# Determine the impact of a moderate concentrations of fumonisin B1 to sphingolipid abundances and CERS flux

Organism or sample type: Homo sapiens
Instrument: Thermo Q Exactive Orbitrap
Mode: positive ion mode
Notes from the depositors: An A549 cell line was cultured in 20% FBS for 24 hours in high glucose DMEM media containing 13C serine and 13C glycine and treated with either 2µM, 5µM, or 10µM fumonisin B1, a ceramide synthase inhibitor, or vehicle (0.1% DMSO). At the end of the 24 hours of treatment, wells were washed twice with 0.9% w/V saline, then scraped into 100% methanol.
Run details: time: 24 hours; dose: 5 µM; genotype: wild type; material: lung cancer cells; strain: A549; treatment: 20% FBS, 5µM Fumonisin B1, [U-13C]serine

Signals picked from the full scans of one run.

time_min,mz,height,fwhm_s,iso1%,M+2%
17.51,1003.853,2.2e5,36,-,-
17.51,860.771,2.2e5,19,-,-
17.51,972.803,4.0e5,21,-,-
17.51,927.743,3.0e5,38,65,-
17.51,885.774,1.4e5,21,49,-
17.52,736.648,1.5e6,10,49,-
17.52,486.457,1.3e6,9,31,-
17.52,370.355,5.5e5,18,-,-
17.52,822.756,2.3e5,27,-,-
17.52,957.789,1.9e5,22,-,-
17.53,500.473,4.6e5,8,31,-
17.53,752.622,3.1e5,9,-,-
17.53,923.750,1.7e5,24,-,-
17.58,973.806,2.7e5,21,42,12
17.58,823.759,1.6e5,25,-,-
17.61,666.619,7.1e5,15,51,-
17.61,671.575,6.1e5,13,50,13
17.80,325.126,3.0e5,40,14,-
17.86,984.562,2.1e5,13,50,-
17.86,627.537,1.4e5,13,48,-
17.99,439.886,2.4e5,36,-,-
18.23,440.863,2.6e5,167,3,-
18.34,594.846,1.8e5,143,-,-
18.36,572.864,1.7e5,148,-,-
18.40,396.899,2.6e5,172,-,-
